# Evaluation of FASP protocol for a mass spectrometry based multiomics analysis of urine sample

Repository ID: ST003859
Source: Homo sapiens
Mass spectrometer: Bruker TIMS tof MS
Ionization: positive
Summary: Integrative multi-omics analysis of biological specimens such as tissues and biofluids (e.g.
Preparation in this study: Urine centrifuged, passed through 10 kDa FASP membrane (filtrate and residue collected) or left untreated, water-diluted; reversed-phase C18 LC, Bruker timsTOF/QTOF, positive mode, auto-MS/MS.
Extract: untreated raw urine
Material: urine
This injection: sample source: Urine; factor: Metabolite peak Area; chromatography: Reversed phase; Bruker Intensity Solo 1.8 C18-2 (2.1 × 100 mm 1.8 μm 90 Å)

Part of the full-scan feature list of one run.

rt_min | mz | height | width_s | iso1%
5.81 | 378.110 | 1.8e3 | 6 | -
5.82 | 269.145 | 5.4e3 | 5 | -
5.82 | 342.081 | 4.3e3 | 5 | -
5.82 | 176.035 | 3.2e3 | 6 | -
5.82 | 358.155 | 2.4e3 | 5 | -
5.82 | 192.099 | 2.0e3 | 7 | -
5.83 | 448.188 | 3.2e3 | 5 | 34
5.83 | 472.120 | 3.1e3 | 8 | 29
5.83 | 407.179 | 3.1e3 | 5 | 23
5.83 | 243.166 | 2.9e3 | 5 | -
5.83 | 190.083 | 2.6e3 | 13 | -
5.83 | 486.190 | 2.0e3 | 4 | 33
5.83 | 309.176 | 1.9e3 | 6 | -
5.83 | 282.129 | 1.9e3 | 3 | -
5.84 | 237.072 | 5.8e3 | 5 | -
5.84 | 346.181 | 2.9e3 | 5 | -
5.84 | 336.143 | 2.6e3 | 5 | 30
5.84 | 401.174 | 2.3e3 | 5 | 28
5.84 | 239.145 | 2.1e3 | 16 | -
5.84 | 339.065 | 1.9e3 | 6 | -
5.85 | 334.171 | 6.7e3 | 7 | 24
5.85 | 218.039 | 6.2e3 | 6 | -
5.85 | 300.139 | 6.0e3 | 4 | 20
5.85 | 389.149 | 4.9e3 | 6 | -
5.85 | 208.093 | 2.7e3 | 6 | -
5.85 | 241.114 | 2.6e3 | 8 | -
5.85 | 351.102 | 2.3e3 | 12 | -
5.85 | 367.145 | 2.2e3 | 6 | -
5.85 | 298.159 | 2.1e3 | 3 | -
5.86 | 72.080 | 5.1e3 | 6 | -
5.86 | 403.154 | 5.0e3 | 5 | 25
5.86 | 231.167 | 3.5e3 | 6 | -
5.86 | 425.136 | 2.4e3 | 5 | -
5.87 | 195.110 | 8.7e3 | 6 | 18
5.87 | 209.114 | 4.7e3 | 5 | -
5.87 | 173.053 | 3.4e3 | 5 | -
5.87 | 281.103 | 2.2e3 | 3 | -
5.87 | 258.141 | 2.1e3 | 7 | -
5.88 | 240.130 | 8.8e3 | 5 | -
5.88 | 317.202 | 7.2e3 | 4 | 15
5.88 | 227.125 | 5.1e3 | 5 | -
5.88 | 162.052 | 5.0e3 | 6 | -
5.88 | 474.166 | 3.4e3 | 4 | 35
5.88 | 268.125 | 3.2e3 | 5 | -
5.88 | 243.130 | 2.4e3 | 11 | -
5.88 | 357.124 | 1.9e3 | 3 | -
5.88 | 189.121 | 1.9e3 | 8 | -
5.89 | 330.143 | 8.2e3 | 5 | 22
5.89 | 457.176 | 5.3e3 | 5 | -
5.90 | 607.241 | 4.6e3 | 3 | 37
5.90 | 426.192 | 3.6e3 | 5 | 26
5.90 | 171.110 | 2.7e3 | 5 | -
5.90 | 324.141 | 2.2e3 | 5 | -
5.90 | 405.124 | 2.0e3 | 5 | -
5.91 | 86.095 | 9.6e3 | 6 | -
5.91 | 70.028 | 4.3e3 | 5 | -
5.91 | 309.049 | 4.2e3 | 5 | 14
5.91 | 488.155 | 3.6e3 | 5 | 24
5.92 | 183.110 | 6.4e3 | 6 | -
5.92 | 244.114 | 4.6e3 | 6 | -
5.92 | 270.130 | 3.6e3 | 5 | -
5.92 | 325.171 | 2.8e3 | 5 | -
5.92 | 542.169 | 2.4e3 | 4 | 47
5.92 | 360.196 | 2.2e3 | 5 | -
5.92 | 348.196 | 2.0e3 | 9 | -
5.92 | 302.155 | 1.8e3 | 8 | -
5.92 | 439.165 | 3.1e3 | 6 | 27
5.92 | 367.095 | 1.8e3 | 6 | -
5.93 | 142.063 | 9.5e3 | 4 | -
5.93 | 61.006 | 8.5e3 | 5 | -
5.93 | 409.180 | 6.6e3 | 4 | 30
5.93 | 607.204 | 4.5e3 | 4 | 29
5.93 | 643.250 | 4.0e3 | 4 | 39
5.93 | 616.233 | 3.7e3 | 4 | 29
5.93 | 117.068 | 3.2e3 | 5 | -
5.93 | 311.119 | 2.7e3 | 6 | -
5.93 | 130.063 | 2.6e3 | 5 | -
5.93 | 199.141 | 2.5e3 | 7 | -
5.93 | 51.022 | 2.4e3 | 8 | -
5.93 | 50.014 | 2.2e3 | 9 | -
5.93 | 141.054 | 1.9e3 | 4 | -
5.93 | 151.073 | 1.9e3 | 8 | -
5.93 | 66.045 | 1.8e3 | 4 | -
5.94 | 443.158 | 8.2e3 | 4 | 50
5.94 | 159.089 | 7.9e3 | 5 | 9
5.94 | 62.014 | 6.4e3 | 5 | -
5.94 | 275.106 | 6.0e3 | 5 | -
5.94 | 132.078 | 5.4e3 | 5 | -
5.94 | 549.200 | 5.2e3 | 5 | 30
5.94 | 74.014 | 2.9e3 | 5 | -
5.94 | 621.184 | 2.7e3 | 4 | -
5.94 | 287.155 | 2.1e3 | 5 | -
5.94 | 287.105 | 2.0e3 | 4 | -
5.94 | 253.124 | 1.9e3 | 6 | -
5.95 | 90.045 | 4.0e3 | 4 | -
5.95 | 485.196 | 3.9e3 | 4 | 28
5.95 | 53.001 | 3.2e3 | 8 | -
5.95 | 315.129 | 2.8e3 | 5 | -
5.95 | 83.048 | 1.9e3 | 6 | -
5.96 | 304.171 | 8.4e3 | 5 | 20
5.96 | 258.108 | 5.4e3 | 4 | 22
5.96 | 213.120 | 4.7e3 | 7 | -
5.96 | 346.217 | 2.0e3 | 6 | -
5.96 | 254.109 | 1.7e3 | 5 | -
5.97 | 85.027 | 7.2e3 | 5 | -
5.97 | 60.080 | 5.0e3 | 4 | -
5.97 | 275.119 | 2.1e3 | 4 | -
5.98 | 282.112 | 3.7e3 | 5 | -
5.98 | 321.176 | 2.9e3 | 5 | 23
5.98 | 342.234 | 2.6e3 | 4 | -
5.98 | 428.112 | 2.2e3 | 8 | 43
5.99 | 267.130 | 8.8e3 | 6 | -
5.99 | 154.047 | 3.9e3 | 6 | -
5.99 | 373.107 | 3.6e3 | 8 | 23
5.99 | 417.096 | 3.5e3 | 5 | 32
5.99 | 303.091 | 2.5e3 | 5 | -
5.99 | 241.067 | 2.3e3 | 6 | -
5.99 | 379.131 | 2.0e3 | 5 | -
5.99 | 261.125 | 1.9e3 | 5 | -
6.00 | 201.030 | 8.5e3 | 5 | 12
6.00 | 318.161 | 5.2e3 | 5 | 22
6.00 | 264.083 | 4.6e3 | 5 | 19
6.00 | 285.140 | 3.6e3 | 6 | -
6.00 | 762.858 | 3.6e3 | 5 | 77
6.00 | 333.070 | 3.5e3 | 5 | -
6.00 | 92.048 | 3.1e3 | 7 | -
6.00 | 263.099 | 2.9e3 | 5 | -
6.00 | 551.226 | 2.6e3 | 5 | 25
6.00 | 395.150 | 2.0e3 | 6 | 33
6.00 | 67.028 | 1.9e3 | 3 | -
6.00 | 55.028 | 1.9e3 | 4 | -
6.01 | 130.048 | 7.4e3 | 7 | -
6.01 | 506.145 | 4.2e3 | 5 | -
6.01 | 323.116 | 3.2e3 | 6 | 22
6.01 | 520.148 | 3.1e3 | 5 | 28
6.01 | 343.108 | 2.3e3 | 8 | -
6.01 | 76.017 | 2.3e3 | 3 | -
6.01 | 308.072 | 2.2e3 | 6 | -
6.01 | 69.044 | 2.2e3 | 5 | -
6.01 | 364.037 | 2.2e3 | 11 | -
6.01 | 187.105 | 1.8e3 | 5 | -
6.02 | 215.099 | 4.2e3 | 6 | 13
6.02 | 283.124 | 3.1e3 | 6 | -
6.02 | 193.069 | 2.4e3 | 5 | -
6.02 | 673.138 | 2.4e3 | 6 | 32
6.02 | 511.171 | 1.9e3 | 4 | -
6.02 | 277.150 | 1.9e3 | 5 | -
6.02 | 94.027 | 1.8e3 | 5 | -
6.03 | 332.176 | 8.3e3 | 5 | 20
6.03 | 507.679 | 6.5e3 | 4 | 49
6.03 | 376.166 | 6.2e3 | 6 | -
6.03 | 353.165 | 5.7e3 | 5 | -
6.03 | 300.151 | 4.4e3 | 8 | 19
6.03 | 328.171 | 2.7e3 | 7 | -
6.03 | 453.180 | 2.3e3 | 5 | -
6.03 | 267.103 | 2.2e3 | 6 | -
6.03 | 651.223 | 1.9e3 | 4 | -
6.03 | 284.108 | 1.8e3 | 5 | -
6.04 | 349.067 | 6.2e3 | 10 | -
6.04 | 262.106 | 5.4e3 | 4 | -
6.04 | 338.129 | 4.9e3 | 6 | 31
6.04 | 376.118 | 3.4e3 | 6 | -
6.04 | 227.135 | 2.8e3 | 8 | -
6.04 | 269.145 | 2.6e3 | 7 | -
6.05 | 289.085 | 9.4e3 | 5 | 11
6.05 | 277.112 | 7.8e3 | 6 | -
6.05 | 286.135 | 7.3e3 | 6 | -
6.05 | 317.082 | 2.3e3 | 6 | -
6.05 | 381.074 | 2.2e3 | 6 | 35
6.05 | 153.052 | 2.2e3 | 5 | -
6.05 | 245.077 | 1.8e3 | 6 | -
6.05 | 147.074 | 1.7e3 | 12 | -
6.06 | 197.089 | 5.2e3 | 8 | 17
6.06 | 211.105 | 4.9e3 | 8 | -
6.06 | 254.146 | 3.7e3 | 6 | -
6.06 | 361.107 | 2.5e3 | 5 | -
6.06 | 151.084 | 2.2e3 | 4 | -
6.06 | 543.196 | 2.1e3 | 4 | 60
6.06 | 167.116 | 1.7e3 | 5 | -
6.07 | 209.125 | 7.0e3 | 6 | 15
6.07 | 313.110 | 5.1e3 | 6 | 24
6.07 | 225.120 | 3.0e3 | 12 | -
6.07 | 196.092 | 2.2e3 | 6 | -
6.07 | 268.101 | 2.0e3 | 4 | -
6.07 | 174.110 | 1.9e3 | 6 | -
6.07 | 928.397 | 1.8e3 | 6 | 102
6.08 | 369.076 | 8.9e3 | 6 | 21
6.08 | 328.134 | 6.5e3 | 5 | 21
6.08 | 398.186 | 3.7e3 | 5 | 29
6.08 | 162.038 | 3.5e3 | 5 | -
6.08 | 237.120 | 3.4e3 | 6 | -
6.08 | 435.117 | 2.4e3 | 4 | 28
6.08 | 253.112 | 2.3e3 | 6 | -
6.08 | 324.139 | 2.2e3 | 5 | -
6.08 | 136.060 | 2.1e3 | 5 | -
6.08 | 320.119 | 2.0e3 | 6 | -
6.08 | 100.074 | 1.9e3 | 5 | -
6.09 | 231.130 | 3.0e3 | 7 | -
6.09 | 327.066 | 2.0e3 | 6 | -
6.09 | 300.176 | 1.7e3 | 5 | -
6.10 | 345.076 | 2.6e3 | 6 | -
6.11 | 287.156 | 5.0e3 | 5 | -
6.11 | 227.099 | 1.9e3 | 5 | -
6.11 | 372.087 | 1.7e3 | 7 | -
6.12 | 311.156 | 3.6e3 | 5 | -
6.12 | 368.136 | 2.3e3 | 8 | -
6.12 | 355.181 | 1.8e3 | 3 | -
6.12 | 93.032 | 1.7e3 | 5 | -
6.13 | 130.157 | 3.7e3 | 5 | -
6.13 | 245.183 | 2.8e3 | 5 | -
6.13 | 264.069 | 2.4e3 | 5 | -
6.14 | 352.097 | 6.7e3 | 6 | 18
6.14 | 180.063 | 2.8e3 | 6 | -
6.14 | 366.109 | 2.1e3 | 9 | -
6.14 | 309.017 | 2.1e3 | 5 | -
6.14 | 318.095 | 1.7e3 | 4 | -
6.15 | 284.058 | 8.6e3 | 7 | 15
6.15 | 176.035 | 6.4e3 | 6 | -
6.15 | 251.135 | 5.9e3 | 5 | 16
6.15 | 242.048 | 4.1e3 | 7 | -
6.15 | 164.035 | 2.9e3 | 11 | -
6.15 | 312.046 | 2.8e3 | 4 | -
6.15 | 364.192 | 2.6e3 | 5 | -
6.15 | 176.068 | 1.9e3 | 6 | -
6.15 | 394.069 | 1.8e3 | 7 | -
6.16 | 306.039 | 4.6e3 | 6 | -
6.16 | 238.053 | 2.7e3 | 6 | -
6.17 | 164.068 | 8.8e3 | 6 | 15
6.17 | 60.080 | 8.8e3 | 5 | -
6.17 | 343.094 | 7.9e3 | 6 | 17
6.17 | 535.148 | 7.1e3 | 5 | 31
6.17 | 218.039 | 5.1e3 | 7 | 16
6.17 | 127.073 | 3.8e3 | 5 | -
6.17 | 255.080 | 3.5e3 | 4 | -
6.17 | 209.078 | 2.6e3 | 8 | -
6.17 | 384.196 | 2.5e3 | 4 | -
6.17 | 134.058 | 2.4e3 | 6 | -
6.17 | 428.185 | 1.8e3 | 5 | -
6.18 | 61.039 | 5.7e3 | 16 | -
6.18 | 384.123 | 3.4e3 | 6 | -
6.18 | 1073.944 | 2.5e3 | 5 | 91
6.18 | 274.067 | 2.5e3 | 7 | -
6.18 | 305.152 | 2.4e3 | 5 | -
6.18 | 330.143 | 2.2e3 | 6 | -
6.18 | 528.163 | 2.1e3 | 4 | 50
6.18 | 210.157 | 2.0e3 | 5 | -
6.18 | 246.609 | 1.8e3 | 4 | -
6.18 | 129.052 | 1.8e3 | 5 | -
6.18 | 285.091 | 1.7e3 | 6 | -
6.19 | 290.192 | 7.1e3 | 6 | 18
6.19 | 302.192 | 6.2e3 | 8 | -
6.19 | 681.233 | 5.7e3 | 5 | 35
6.19 | 293.108 | 4.0e3 | 6 | 23
6.19 | 241.103 | 4.0e3 | 5 | 25
6.19 | 223.093 | 3.6e3 | 5 | -
6.19 | 283.170 | 2.6e3 | 6 | -
6.19 | 560.215 | 2.5e3 | 4 | 30
6.19 | 303.102 | 2.3e3 | 6 | -
6.19 | 236.091 | 2.2e3 | 9 | -
6.20 | 69.032 | 3.2e3 | 5 | -
6.20 | 565.157 | 3.2e3 | 3 | 32
6.20 | 225.058 | 3.1e3 | 6 | -
6.20 | 189.073 | 3.0e3 | 6 | -
6.20 | 239.087 | 2.8e3 | 7 | -
6.20 | 332.069 | 2.7e3 | 7 | -
6.20 | 439.115 | 2.7e3 | 6 | 27
6.20 | 434.159 | 2.2e3 | 7 | -
6.20 | 327.150 | 2.1e3 | 4 | -
6.20 | 171.062 | 2.1e3 | 5 | -
6.20 | 385.107 | 1.9e3 | 8 | -
6.20 | 238.115 | 1.9e3 | 6 | -
6.21 | 313.135 | 8.5e3 | 4 | 17
6.21 | 342.186 | 3.4e3 | 4 | -
6.21 | 340.134 | 1.7e3 | 5 | -
6.22 | 160.037 | 3.0e3 | 5 | -
6.22 | 132.042 | 2.7e3 | 10 | -
6.22 | 403.165 | 2.6e3 | 6 | 33
6.22 | 311.156 | 2.4e3 | 5 | -
6.22 | 55.017 | 2.1e3 | 11 | -
6.22 | 221.078 | 1.9e3 | 8 | -
6.23 | 123.042 | 5.0e3 | 7 | -
6.23 | 53.038 | 2.9e3 | 9 | -
6.23 | 317.202 | 2.7e3 | 4 | -
6.23 | 62.059 | 2.6e3 | 9 | -
6.23 | 563.639 | 2.1e3 | 3 | 62
6.24 | 320.119 | 6.9e3 | 5 | 20
6.24 | 188.104 | 4.0e3 | 5 | 19
6.24 | 274.114 | 3.2e3 | 5 | 22
6.24 | 77.037 | 2.1e3 | 8 | -
6.24 | 411.243 | 1.9e3 | 6 | -
6.25 | 304.207 | 6.6e3 | 6 | 21
6.25 | 396.133 | 2.7e3 | 6 | 38
6.25 | 328.170 | 1.9e3 | 8 | -
6.26 | 50.014 | 5.0e3 | 7 | -
6.26 | 166.120 | 3.7e3 | 4 | -
6.26 | 453.155 | 3.4e3 | 6 | 28
6.26 | 257.182 | 3.1e3 | 5 | -
6.26 | 52.030 | 3.0e3 | 6 | -
6.26 | 285.176 | 2.9e3 | 4 | -
6.26 | 67.053 | 2.8e3 | 8 | -
6.26 | 563.753 | 1.9e3 | 8 | 75
6.27 | 241.114 | 6.5e3 | 5 | 18
6.27 | 108.019 | 3.6e3 | 7 | -
6.27 | 283.162 | 3.1e3 | 5 | 22
6.27 | 134.094 | 3.0e3 | 5 | -
6.27 | 195.073 | 2.9e3 | 7 | -
6.27 | 301.135 | 2.1e3 | 8 | -
6.27 | 361.108 | 2.0e3 | 7 | 29
6.27 | 343.156 | 1.8e3 | 6 | -
6.27 | 316.207 | 1.7e3 | 4 | -
6.28 | 325.084 | 3.9e3 | 7 | -
6.28 | 301.081 | 2.4e3 | 6 | -
6.28 | 328.206 | 2.0e3 | 10 | -
6.29 | 342.196 | 5.1e3 | 5 | 26
6.29 | 319.131 | 4.5e3 | 4 | -
6.29 | 420.171 | 4.3e3 | 5 | 33
6.29 | 297.149 | 3.5e3 | 4 | -
6.29 | 158.079 | 3.4e3 | 8 | -
6.29 | 276.130 | 2.9e3 | 3 | -
6.29 | 120.079 | 2.8e3 | 12 | -
6.29 | 327.197 | 2.6e3 | 5 | -
6.29 | 180.061 | 2.5e3 | 7 | -
6.30 | 229.151 | 8.8e3 | 4 | 15
6.30 | 209.125 | 8.4e3 | 6 | 13
6.30 | 69.069 | 7.6e3 | 3 | -
6.30 | 86.095 | 7.5e3 | 4 | -
6.30 | 70.064 | 5.6e3 | 5 | -
6.30 | 223.138 | 4.5e3 | 7 | -
6.30 | 83.048 | 3.9e3 | 7 | -
6.30 | 61.009 | 3.4e3 | 3 | -
6.30 | 72.080 | 3.3e3 | 10 | -
6.30 | 53.001 | 3.3e3 | 8 | -
6.30 | 91.053 | 3.1e3 | 6 | -
6.30 | 312.176 | 3.1e3 | 5 | -
6.30 | 357.124 | 2.9e3 | 10 | -
6.30 | 352.142 | 2.8e3 | 7 | -
6.30 | 70.028 | 2.7e3 | 7 | -
6.30 | 115.073 | 2.0e3 | 5 | -
6.30 | 55.053 | 1.9e3 | 13 | -
6.30 | 73.064 | 1.7e3 | 3 | -
6.31 | 330.161 | 9.5e3 | 6 | 21
6.31 | 360.195 | 5.7e3 | 4 | 35
6.31 | 106.048 | 3.1e3 | 5 | -
6.31 | 145.131 | 2.2e3 | 5 | -
6.32 | 330.113 | 3.4e3 | 5 | -
6.32 | 393.073 | 3.4e3 | 6 | -
6.32 | 312.151 | 3.2e3 | 6 | -
6.32 | 244.024 | 2.6e3 | 5 | -
6.32 | 195.063 | 2.0e3 | 7 | -
6.32 | 60.043 | 1.7e3 | 8 | -
6.33 | 245.088 | 8.1e3 | 7 | 17
6.33 | 217.094 | 4.3e3 | 6 | -
6.33 | 150.053 | 4.0e3 | 7 | -
6.33 | 182.077 | 2.4e3 | 14 | -
6.33 | 267.119 | 2.2e3 | 6 | -
6.33 | 178.083 | 2.0e3 | 8 | -
6.33 | 655.333 | 1.9e3 | 4 | -
6.33 | 189.099 | 1.8e3 | 6 | -
6.33 | 186.055 | 1.7e3 | 5 | -
6.34 | 263.099 | 7.2e3 | 7 | 14
6.34 | 272.052 | 6.4e3 | 7 | 16
6.34 | 232.060 | 4.7e3 | 6 | -
6.34 | 277.150 | 2.7e3 | 6 | 23
6.34 | 313.172 | 2.6e3 | 5 | -
6.34 | 265.151 | 2.5e3 | 4 | -
6.34 | 224.088 | 2.3e3 | 8 | -
6.34 | 164.068 | 2.1e3 | 3 | -
6.34 | 136.074 | 2.0e3 | 6 | -
6.35 | 287.155 | 8.0e3 | 6 | -
6.35 | 261.120 | 7.3e3 | 6 | 23
6.35 | 204.066 | 5.6e3 | 6 | 13
6.35 | 274.107 | 4.0e3 | 5 | -
6.35 | 453.179 | 3.6e3 | 6 | 28
6.35 | 352.181 | 2.2e3 | 5 | -
6.35 | 357.171 | 2.0e3 | 6 | -
6.35 | 259.106 | 1.9e3 | 7 | -
6.35 | 325.171 | 1.7e3 | 5 | -
6.36 | 320.156 | 8.5e3 | 5 | 20
6.36 | 250.070 | 8.4e3 | 7 | -
6.36 | 344.176 | 3.5e3 | 9 | 22
6.36 | 211.105 | 2.6e3 | 11 | -
6.36 | 403.154 | 2.5e3 | 6 | -
6.36 | 348.064 | 2.2e3 | 7 | -
6.36 | 230.008 | 1.9e3 | 5 | -
6.36 | 363.159 | 1.8e3 | 7 | -
6.36 | 339.065 | 1.8e3 | 13 | 30
6.37 | 228.156 | 5.4e3 | 5 | -
6.37 | 210.146 | 3.7e3 | 3 | -
6.37 | 266.171 | 3.2e3 | 3 | -
6.37 | 206.024 | 3.0e3 | 6 | -
6.37 | 245.183 | 2.9e3 | 6 | -
6.37 | 269.145 | 2.7e3 | 5 | -
6.37 | 227.124 | 2.5e3 | 6 | -
6.37 | 309.137 | 2.3e3 | 5 | -
6.37 | 229.115 | 2.0e3 | 7 | -
6.38 | 218.172 | 4.1e3 | 3 | -
6.38 | 328.097 | 4.0e3 | 7 | -
6.38 | 200.162 | 2.3e3 | 3 | -
6.39 | 328.156 | 4.8e3 | 5 | 22
6.39 | 265.115 | 4.5e3 | 5 | -
